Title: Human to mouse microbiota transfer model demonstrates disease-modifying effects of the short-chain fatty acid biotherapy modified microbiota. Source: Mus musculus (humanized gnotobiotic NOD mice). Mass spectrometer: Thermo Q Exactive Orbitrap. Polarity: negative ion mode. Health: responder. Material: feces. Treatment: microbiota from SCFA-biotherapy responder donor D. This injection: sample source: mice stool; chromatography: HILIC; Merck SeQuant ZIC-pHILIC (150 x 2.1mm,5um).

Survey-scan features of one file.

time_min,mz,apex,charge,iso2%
5.86,450.2238,3.8e5,-,-
5.86,206.0821,3.3e5,-,-
5.86,214.0720,3.2e5,-,-
5.86,421.1598,3.1e5,-,-
5.86,401.2173,3.1e5,-,-
5.86,229.1086,2.7e5,-,-
5.87,381.2278,1.9e6,1,-
5.87,247.1109,1.6e6,-,-
5.87,295.1298,1.2e6,-,-
5.87,348.1598,8.8e5,-,-
5.87,256.0651,6.5e5,-,-
5.87,387.2248,5.9e5,-,-
5.87,428.2514,5.3e5,-,-
5.87,366.2144,5.1e5,-,-
5.87,349.1403,4.9e5,-,-
5.87,414.2354,4.4e5,-,-
5.87,174.0974,4.4e5,-,-
5.87,224.6087,4.1e5,-,-
5.87,250.0723,3.9e5,-,-
5.87,353.1717,3.8e5,-,-
5.87,268.9970,3.7e5,-,-
5.87,226.0721,3.4e5,-,-
5.87,284.1614,3.4e5,-,-
5.87,211.0811,3.3e5,-,-
5.87,304.5715,3.0e5,-,-
5.87,236.1124,3.0e5,-,-
5.87,488.2392,2.8e5,-,-
5.87,199.0977,2.8e5,-,-
5.87,387.1538,2.7e5,-,-
5.89,327.1347,1.6e6,-,-
5.89,594.2405,1.3e6,1,-
5.89,360.1770,7.5e5,-,-
5.89,318.1487,6.4e5,-,-
5.89,375.1738,6.2e5,-,-
5.89,209.1546,6.0e5,-,-
5.89,344.1823,5.8e5,-,-
5.89,184.0979,5.0e5,-,-
5.89,389.1881,5.0e5,-,-
5.89,367.1504,4.9e5,-,-
5.89,240.0875,4.6e5,-,-
5.89,259.1184,4.0e5,-,-
5.89,285.1332,3.8e5,-,-
5.89,399.1665,3.7e5,-,-
5.89,172.0981,3.3e5,-,-
5.89,312.1572,3.2e5,-,-
5.89,171.5877,3.1e5,-,-
5.89,223.1078,2.9e5,-,-
5.89,203.0836,2.8e5,-,-
5.90,215.0485,1.6e6,-,-
5.90,361.2228,1.2e6,-,-
5.90,194.0494,1.0e6,-,-
5.90,198.0772,6.3e5,-,-
5.90,243.1600,4.5e5,-,-
5.90,186.1134,4.1e5,-,-
5.90,300.1559,3.9e5,-,-
5.90,297.0609,3.4e5,-,-
5.90,365.1359,3.0e5,-,-
5.90,271.1186,2.9e5,-,-
5.90,225.1609,2.7e5,-,-
5.92,329.1825,9.2e5,-,-
5.92,465.3035,4.5e5,-,-
5.92,310.1416,4.3e5,-,-
5.92,304.1335,3.8e5,-,-
5.92,429.2342,3.1e5,-,-
5.92,356.1463,2.9e5,-,-
5.92,191.0567,2.7e5,-,-
5.92,329.1362,2.7e5,-,-
5.93,284.1256,2.2e6,-,-
5.93,399.2244,3.4e5,-,-
5.93,287.1782,3.4e5,-,-
5.93,275.0778,3.2e5,-,-
5.93,242.0669,2.8e5,-,-
5.93,314.1102,2.7e5,-,-
5.93,101.0572,2.6e5,-,-
5.93,289.1413,2.6e5,-,-
5.95,149.0277,2.1e6,-,-
5.95,288.1564,1.6e6,-,-
5.95,343.1966,1.3e6,1,-
5.95,202.1280,9.7e5,-,-
5.95,311.1073,7.1e5,-,-
5.95,102.0641,6.1e5,-,-
5.95,241.1080,4.2e5,-,-
5.95,167.0200,2.9e5,-,-
5.95,554.1400,2.8e5,-,-
5.95,428.0853,2.8e5,-,-
5.95,472.3504,2.7e5,-,-
5.96,243.1248,1.0e6,-,-
5.96,216.1434,4.7e5,-,-
5.96,351.2173,3.1e5,-,-
5.96,209.0456,3.0e5,-,-
5.96,388.1720,2.8e5,-,-
5.96,334.1440,2.6e5,-,-
5.98,128.0175,1.5e6,-,-
5.98,597.1452,6.1e5,1,-
5.98,213.0770,4.2e5,-,-
5.98,367.1622,4.1e5,-,-
5.98,373.2095,3.1e5,-,-
5.99,225.0770,5.0e5,-,-
5.99,211.0612,4.1e5,-,-
5.99,359.1915,3.6e5,-,-
5.99,219.0799,2.9e5,-,-
5.99,405.0494,2.7e5,-,-
6.01,321.1459,3.6e5,-,-
6.01,301.1302,3.0e5,-,-
6.01,491.3661,3.0e5,-,-
6.01,202.0728,2.7e5,-,-
6.01,336.1092,2.6e5,-,-
6.02,232.1384,7.1e5,-,-
6.02,347.1359,3.5e5,-,-
6.02,171.5876,2.8e5,-,-
6.04,331.1509,3.5e5,-,-
6.04,221.0932,2.7e5,-,-
6.04,159.1025,2.6e5,-,-
6.05,123.0451,3.2e5,-,-
6.05,325.0926,2.7e5,-,-
6.05,312.1089,2.7e5,-,-
6.07,318.1669,8.8e5,-,-
6.08,287.0772,5.2e5,-,-
6.08,285.1094,3.0e5,-,-
6.08,161.0818,2.7e5,-,-
6.10,279.1354,9.8e5,-,-
6.10,170.0822,3.6e5,-,-
6.12,270.0970,2.7e5,-,-
6.13,267.0300,2.7e6,-,-
6.13,305.1251,1.6e6,-,-
6.13,265.1195,1.1e6,-,-
6.13,215.0567,7.4e5,-,-
6.13,332.0415,4.0e5,-,-
6.13,389.1240,4.0e5,-,-
6.13,361.1595,3.4e5,-,-
6.13,306.1232,3.0e5,-,-
6.15,343.2153,7.1e5,-,-
6.15,144.0454,5.4e5,-,-
6.15,592.2250,4.4e5,-,-
6.15,243.0875,3.2e5,-,-
6.15,201.0878,2.6e5,-,-
6.16,269.0217,6.8e5,-,-
6.16,334.1769,5.8e5,-,-
6.16,269.1028,4.0e5,-,-
6.16,279.0860,2.8e5,-,-
6.16,232.1193,2.7e5,-,-
6.18,295.6091,2.0e6,2,-
6.18,230.1589,5.4e5,-,-
6.18,223.0614,5.2e5,-,-
6.18,289.1118,5.0e5,-,-
6.18,378.1191,4.5e5,-,-
6.18,163.0400,3.3e5,-,-
6.18,291.1440,2.8e5,-,-
6.18,254.0656,2.8e5,-,-
6.18,451.2198,2.6e5,-,-
6.19,268.0337,4.9e5,-,-
6.19,208.0621,3.8e5,-,-
6.19,387.1082,3.6e5,-,-
6.19,282.0978,2.8e5,-,-
6.19,301.1964,2.7e5,-,-
6.21,87.0450,1.5e6,-,-
6.21,247.1108,9.3e5,-,-
6.21,256.0648,9.0e5,-,-
6.21,196.0614,7.1e5,-,-
6.21,187.0611,6.4e5,-,-
6.21,243.0511,6.2e5,-,-
6.21,267.0514,6.0e5,-,-
6.21,164.0353,5.7e5,-,-
6.21,137.0243,5.1e5,-,-
6.21,231.0510,4.8e5,-,-
6.21,221.0458,4.0e5,-,-
6.21,311.0773,3.4e5,-,-
6.21,193.0175,2.9e5,-,-
6.21,273.0759,2.9e5,-,-
6.21,335.1261,2.9e5,-,-
6.21,206.0820,2.8e5,-,-
6.21,225.0404,2.8e5,-,-
6.21,382.2313,2.8e5,-,-
6.22,251.0562,1.8e6,-,-
6.22,165.0556,1.5e6,-,-
6.22,227.0564,7.8e5,-,-
6.22,229.0717,7.5e5,-,-
6.22,188.0354,4.6e5,-,-
6.22,292.1304,4.5e5,-,-
6.22,181.0507,4.3e5,-,-
6.22,341.0873,4.1e5,-,-
6.22,217.0718,3.9e5,-,-
6.22,303.0728,3.4e5,-,-
6.22,308.1137,3.0e5,-,-
6.22,280.0820,2.9e5,-,-
6.22,222.0774,2.9e5,-,-
6.22,141.0557,2.8e5,-,-
6.22,429.2352,2.6e5,-,-
6.24,184.0614,8.3e5,-,-
6.24,203.0561,5.4e5,-,-
6.24,237.0405,4.9e5,-,-
6.24,173.0454,4.3e5,-,-
6.24,233.0931,3.9e5,-,-
6.24,127.0400,3.8e5,-,-
6.24,235.0280,3.0e5,-,-
6.24,291.0723,2.7e5,-,-
6.25,121.0294,2.0e6,-,-
6.25,245.0667,5.3e5,-,-
6.25,269.0064,4.5e5,-,-
6.25,268.0828,3.9e5,-,-
6.25,268.9891,3.2e5,-,-
6.25,316.0469,2.8e5,-,-
6.25,317.0874,2.6e5,-,-
6.27,239.0562,1.8e6,-,-
6.27,291.0489,3.7e5,-,-
6.27,139.0401,3.7e5,-,-
6.27,259.0823,2.9e5,-,-
6.28,315.1238,2.5e6,1,-
6.28,258.1453,1.6e6,-,-
6.28,199.0613,5.7e5,-,-
6.28,375.1763,2.7e5,-,-
6.30,270.0693,1.3e6,-,-
6.30,176.0388,1.0e6,-,-
6.30,255.0566,9.8e5,-,-
6.30,269.0153,8.9e5,-,-
6.30,253.0720,6.8e5,-,-
6.30,135.0451,4.8e5,-,-
6.30,202.0180,3.6e5,-,-
6.30,156.0666,3.4e5,-,-
6.30,277.0590,3.2e5,-,-
6.30,91.0220,2.6e5,-,-
6.30,353.0487,2.6e5,-,-
6.31,345.1777,4.6e5,-,-
6.31,121.0582,2.8e5,-,-
6.33,87.0450,2.3e6,-,-
6.33,523.1024,3.0e5,-,-
6.34,200.0565,3.0e5,-,-
6.36,268.9968,4.9e5,-,-
6.36,269.0849,3.1e5,-,-
6.36,539.0975,2.9e5,-,-
6.36,285.1289,2.6e5,-,-
6.37,241.0830,1.1e6,-,-
6.37,315.1667,8.4e5,-,-
6.37,267.1463,5.2e5,-,-
6.37,341.1464,4.3e5,-,-
6.39,301.1302,3.2e5,-,-
6.42,251.1036,7.6e5,-,-
6.42,126.0560,2.7e5,-,-
6.45,247.1191,3.2e5,-,-
6.49,144.9754,1.2e6,-,-
6.49,219.0804,3.5e5,-,-
6.56,232.0284,4.4e5,-,-
6.56,268.9898,3.7e5,-,-
6.56,244.1297,2.8e5,-,-
6.62,100.9855,2.4e6,-,-
6.77,184.9678,4.6e5,-,-
6.80,122.9675,5.4e5,-,-
6.82,94.9805,1.5e6,-,-
6.83,188.9392,5.1e5,-,-
6.88,166.9573,3.7e5,-,-
7.14,158.9249,5.6e5,-,-
7.14,191.0020,2.6e5,-,-
7.23,94.9805,1.5e6,-,-
7.25,524.2995,3.7e5,-,-
7.26,108.9962,3.9e5,-,-
7.31,135.9709,2.7e6,-,-
7.32,436.2831,2.7e5,-,-
7.35,144.0665,3.5e5,-,-
7.37,476.2781,5.5e5,-,-
7.40,515.1224,2.8e5,-,-
7.41,478.2937,4.3e5,-,-
7.41,431.1189,3.7e5,-,-
7.41,239.1401,3.4e5,-,-
7.43,299.0563,7.0e5,-,-
7.43,460.2438,4.0e5,-,-
7.44,283.2644,1.6e6,-,-
7.44,94.9805,1.5e6,-,-
7.44,143.1077,7.7e5,-,-
7.46,194.9969,2.9e5,-,-
7.47,132.0567,4.3e5,-,-
7.47,91.0301,4.0e5,-,-
7.47,120.0567,3.2e5,-,-
7.49,571.2877,6.1e5,1,-
7.49,274.1225,3.3e5,-,-
7.49,809.4677,2.9e5,-,-
7.49,497.2716,2.8e5,-,-
7.49,218.1034,2.6e5,-,-
7.50,482.2521,1.7e6,-,-
7.50,252.1279,5.3e5,-,-
7.50,157.1233,4.8e5,-,-
7.50,236.0023,2.9e5,-,-
7.50,154.9809,2.8e5,-,-
7.52,490.3616,1.2e6,1,-
7.52,281.1300,1.1e6,2,-
7.52,498.2900,1.1e6,-,-
7.52,605.4055,6.0e5,-,-
7.52,199.1702,5.2e5,-,-
7.52,387.1062,3.8e5,-,-
7.52,765.4428,3.3e5,-,-
7.53,227.2016,1.7e6,-,-
7.53,277.1561,1.3e6,-,-
7.53,129.0921,5.6e5,-,-
7.53,227.0713,5.6e5,-,-
7.53,531.2989,5.4e5,-,-
7.53,403.2697,4.6e5,-,-
7.55,487.3056,2.3e6,-,-
7.55,116.9344,1.7e6,-,-
7.55,316.1349,7.1e5,-,-
7.56,485.3266,1.4e6,-,-
7.56,164.0352,1.3e6,-,-
7.56,324.1311,1.3e6,-,-
7.56,517.2842,1.1e6,-,-
7.56,496.2688,9.5e5,-,-
7.56,468.2368,8.2e5,-,-
7.58,316.6328,2.5e6,-,-
7.58,316.1670,2.3e6,-,-
7.58,263.1290,2.3e6,-,-
7.58,295.1558,2.2e6,-,-
7.58,261.1264,1.9e6,-,-
7.58,911.5038,1.8e6,-,-
7.58,230.1592,1.6e6,-,-
7.58,286.6036,1.2e6,-,-
7.58,378.2013,1.1e6,-,-
7.58,299.1298,1.0e6,-,-
7.58,138.0195,1.0e6,-,-
7.58,328.2237,8.9e5,-,-
7.58,288.1133,7.2e5,-,-
7.59,611.2553,2.6e6,-,-
7.59,581.2786,2.4e6,-,-
7.59,409.2229,1.8e6,-,-
7.59,225.1129,1.8e6,-,-
7.59,389.2079,1.7e6,-,-
7.59,583.2934,1.6e6,-,-
7.59,795.4532,1.3e6,-,-
7.59,123.9019,1.2e6,-,-
7.59,356.1832,1.1e6,-,-
7.59,273.1122,1.0e6,-,-
7.59,187.0887,9.7e5,-,-
7.59,125.8996,7.7e5,-,-
7.59,580.3253,6.6e5,-,-
7.59,155.1076,4.6e5,-,-
7.61,242.6087,2.1e6,-,-
7.61,499.3064,1.8e6,-,-
7.61,154.0872,1.5e6,-,-
7.61,273.1707,1.3e6,-,-
7.63,592.2244,2.8e6,-,-
7.63,389.0515,2.7e6,-,-
7.63,294.6014,2.6e6,-,-
7.63,263.6290,2.5e6,-,-
7.63,312.1099,2.3e6,-,-
7.63,202.0179,2.2e6,-,-
7.63,264.1394,2.2e6,-,-
7.63,244.0825,2.1e6,-,-
7.63,295.1302,1.9e6,-,-
7.63,540.2562,1.8e6,-,-
7.63,157.0869,1.6e6,-,-
7.63,355.1010,1.4e6,-,-
7.64,467.1923,2.8e6,-,-
7.64,325.1405,2.7e6,-,-
7.64,245.0668,2.7e6,-,-
7.64,391.1763,2.3e6,-,-
7.64,118.0590,2.3e6,-,-
7.64,225.0407,2.2e6,-,-
7.64,421.1593,2.1e6,-,-
7.64,347.1355,2.0e6,-,-
7.64,313.1222,2.0e6,-,-
7.64,485.2201,2.0e6,-,-
7.64,213.0875,1.9e6,-,-
7.64,321.1092,1.9e6,-,-
7.64,545.1290,1.9e6,-,-
7.64,366.1462,1.8e6,-,-
7.64,96.9597,1.7e6,-,-
7.64,193.0701,1.5e6,-,-
7.64,314.1368,1.4e6,-,-
7.64,127.0764,1.3e6,-,-
7.64,143.0714,1.3e6,-,-
7.64,334.1446,1.2e6,-,-
7.64,164.0479,1.2e6,-,-
7.66,217.0717,2.8e6,-,-
7.66,512.2683,2.8e6,-,-
7.66,202.0741,2.7e6,-,-
7.66,224.0930,2.6e6,-,-
7.66,120.0124,2.5e6,-,-
7.66,256.1192,2.4e6,-,-
7.66,236.0916,2.3e6,-,-
7.66,221.0456,2.1e6,-,-
7.66,471.2420,2.1e6,-,-
7.66,373.2092,2.1e6,-,-
7.66,259.1302,2.0e6,-,-
7.66,161.0820,2.0e6,-,-
7.66,139.0401,2.0e6,-,-
7.66,150.9893,1.9e6,-,-
7.66,365.1955,1.9e6,-,-
7.66,186.0772,1.9e6,-,-
7.66,504.1773,1.8e6,-,-
7.66,227.0931,1.8e6,-,-
7.66,233.0928,1.8e6,-,-
7.66,283.1318,1.8e6,-,-
7.66,348.1586,1.8e6,-,-
7.66,280.0828,1.7e6,-,-
7.66,116.0716,1.7e6,-,-
7.66,424.1477,1.7e6,-,-
7.66,175.9846,1.7e6,-,-
7.66,405.2647,1.7e6,-,-
7.66,324.1566,1.6e6,-,-
7.66,277.1201,1.6e6,-,-
7.66,162.0231,1.6e6,-,-
7.66,256.0650,1.5e6,-,-
7.66,237.0404,1.5e6,-,-
7.66,187.0975,1.5e6,-,-
